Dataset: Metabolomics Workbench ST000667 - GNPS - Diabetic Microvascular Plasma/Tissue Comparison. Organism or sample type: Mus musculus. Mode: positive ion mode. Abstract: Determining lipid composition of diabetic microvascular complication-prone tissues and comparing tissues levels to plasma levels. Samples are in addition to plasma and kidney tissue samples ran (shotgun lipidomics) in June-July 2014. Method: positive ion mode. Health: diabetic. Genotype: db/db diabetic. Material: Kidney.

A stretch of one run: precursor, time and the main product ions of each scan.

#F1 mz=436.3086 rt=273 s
98.9777 2
374.2756 13
376.2877 57
394.2964 28
419.3116 3
436.3075 100

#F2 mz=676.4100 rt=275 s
303.3032 6
321.3145 14
338.3414 100
339.3448 21

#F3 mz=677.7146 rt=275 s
304.3070 5
321.3147 6
322.3170 12
323.3213 6
338.3415 54
339.3446 100
340.3479 49

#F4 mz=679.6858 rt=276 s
163.1507 5
241.2327 6
303.3049 6
304.3115 13
305.3094 13
321.3085 4
322.3178 23
323.3199 16
324.3200 10
338.3434 29
339.3496 71
340.3485 96
341.0883 18
341.1092 4
341.3481 100
342.0923 28
342.1098 16
342.3406 4
345.2898 9
517.4697 11
623.3917 6
679.6842 99

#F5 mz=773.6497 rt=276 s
184.0740 6
376.2895 10
394.2956 6
436.3076 100
454.3231 9
755.4910 4
773.6422 77

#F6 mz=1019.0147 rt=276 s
343.3456 6
344.3489 100
681.6421 6
681.6822 76
681.7301 4
1019.0040 6

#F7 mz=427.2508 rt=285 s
104.9972 14
164.9840 21
179.0020 16
180.9828 5
194.9943 7
195.0313 20
217.0189 5
232.9912 5
247.0612 16
262.9798 8
298.9449 3
322.9512 9
344.9841 29
408.8961 3
427.2490 100

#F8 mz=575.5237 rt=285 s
59.0682 11
116.9778 9
123.1217 15
195.0378 23
217.0210 8
237.0834 44
238.0871 38
406.3526 87
406.8563 100
413.2426 17
413.2598 17
436.3877 12
484.4083 12
502.4193 6
517.4606 23
517.4832 46
547.4371 26
557.5025 26
558.4733 7

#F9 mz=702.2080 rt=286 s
184.0708 9
223.0653 22
266.9972 6
281.0504 16
281.0670 5
297.0757 7
299.0682 3
341.0070 10
341.0230 8
355.0698 72
371.1028 41
429.0889 38
445.1149 32
445.1364 6
503.4717 9
507.4808 3
519.1356 7
667.1696 19
667.1858 11
685.2037 9
702.2097 100

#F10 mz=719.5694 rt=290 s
184.0704 48
465.3286 4
465.3521 13
604.5497 9
701.5599 8
719.5612 100

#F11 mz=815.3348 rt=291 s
116.9691 9
195.0351 100
338.2760 10
427.0083 15
445.0199 5
603.0352 21
621.0253 9
711.3765 6
796.5573 8
797.0553 18

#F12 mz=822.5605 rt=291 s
184.0725 14
804.5477 34
822.5587 100

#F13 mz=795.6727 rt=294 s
175.1334 3
184.0724 5
291.2104 3
291.2269 3
483.3518 30
517.4693 71
519.4748 5
601.5247 41
610.4863 6
654.5010 5
736.4667 8
737.4971 5
777.5110 3
777.5382 5
777.5659 4
778.6276 10
778.6589 8
795.6665 100

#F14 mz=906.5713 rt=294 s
195.0368 7
371.0540 7
385.2697 9
389.0627 7
517.4713 37
518.4747 100
711.4938 9
711.5248 5
712.5013 41
906.5646 42

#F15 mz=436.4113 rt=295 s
57.0716 5
71.0875 10
85.1035 8
127.1491 11
149.0233 34
275.1674 21
293.1760 8
419.3146 100
419.4034 4

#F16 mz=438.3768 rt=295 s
59.0671 6
89.0610 19
105.0343 5
133.0895 27
149.0210 10
150.0251 18
168.0359 7
177.1114 9
179.0626 5
179.0681 14
239.1492 43
239.1637 8
403.3149 7
421.3334 100
438.3757 58

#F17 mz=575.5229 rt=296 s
292.2020 5
444.3841 5
517.4713 23
558.4599 100

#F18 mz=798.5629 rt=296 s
124.9968 1
184.0729 22
341.3101 2
361.2727 2
477.3525 1
615.4385 2
639.4951 10
657.5093 6
780.5475 26
780.5734 4
781.5008 2
798.5549 100

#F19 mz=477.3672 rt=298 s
59.0630 85
284.9225 6
477.3640 100

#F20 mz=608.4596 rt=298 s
86.0967 2
124.9943 2
184.0733 31
195.0379 5
459.3300 3
518.4882 6
548.5245 10
573.4023 3
608.4579 100

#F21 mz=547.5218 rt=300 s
117.9740 5
123.1143 10
195.0366 17
210.1817 20
324.9080 4
474.3841 5
487.0381 2
547.5219 100

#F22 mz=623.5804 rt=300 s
59.0642 13
131.0839 6
286.2512 14
337.2751 9
371.0544 26
441.3072 11
623.5850 100

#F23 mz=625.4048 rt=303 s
195.0349 45
237.0829 100
249.2296 12
431.1097 94
625.4033 69

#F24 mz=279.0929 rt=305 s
98.9759 98
116.9871 7
149.0227 24
158.9969 64
159.0332 24
173.0567 5
177.0072 13
177.0416 8
201.0448 48
205.0808 4
219.0156 8
219.0539 14
219.0920 5
237.0652 4
279.0934 100

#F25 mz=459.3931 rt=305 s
59.0664 100
71.0881 12
82.0838 6
170.0616 9
175.1497 84
326.3175 19
396.9896 14

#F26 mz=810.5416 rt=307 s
184.0736 16
338.2805 2
597.4978 3
616.1788 9
616.5296 2
623.5025 4
624.4924 4
624.5156 2
625.5070 25
625.5524 2
669.4860 3
669.5289 7
750.4687 3
752.5179 36
792.5726 3
792.5977 2
810.5428 100

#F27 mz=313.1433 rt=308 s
91.0565 80
149.0210 100
149.0324 14
205.0835 29
313.1453 14

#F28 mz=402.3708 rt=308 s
57.0713 9
59.0646 16
97.0994 16
111.0439 18
129.0582 14
143.0626 7
214.9537 18
317.3172 7
340.9473 15
367.3389 100
374.3366 8
385.3165 25
385.3431 82

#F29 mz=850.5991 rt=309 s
125.0029 1
184.0732 14
573.4879 2
790.5052 1
791.5015 1
792.5410 3
792.5720 3
792.5906 1
832.5720 12
832.6123 4
850.5891 100

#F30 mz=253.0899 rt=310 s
59.0632 43
88.9374 5
116.9689 72
134.9806 7
195.0366 100
253.0893 10

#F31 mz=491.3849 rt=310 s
59.0632 66
237.0787 7
297.2433 8
431.2397 13
491.3846 100

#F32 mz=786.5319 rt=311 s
184.0734 16
313.2751 3
597.4852 24
601.5040 5
603.4738 1
643.4620 2
644.4630 2
644.5060 1
645.4787 17
645.5275 1
728.5217 13
769.5107 2
786.5389 100

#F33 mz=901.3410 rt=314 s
623.5006 78
624.5036 100
883.5186 7
884.5339 17

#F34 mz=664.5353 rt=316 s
227.2001 44
540.4686 24
664.5351 100

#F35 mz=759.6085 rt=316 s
184.0739 31
701.5579 100
759.6110 12

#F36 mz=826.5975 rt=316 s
184.0736 29
549.4932 29
768.5387 10
806.5450 5
808.5182 4
808.5854 83
826.5896 100

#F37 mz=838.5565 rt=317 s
184.0736 25
339.2869 100
385.2737 68
649.5219 22
723.5417 5
779.5331 19
780.5379 91
785.4982 7
803.5115 10
803.5375 12
821.5284 34
828.5434 10
828.5690 5

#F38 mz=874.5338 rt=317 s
691.4704 18
815.4614 12
815.5131 1
874.5320 100

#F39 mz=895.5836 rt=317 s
184.0731 20
701.5581 100
895.5851 16

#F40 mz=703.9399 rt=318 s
184.0737 100
185.0769 39
186.0780 17
685.5529 6
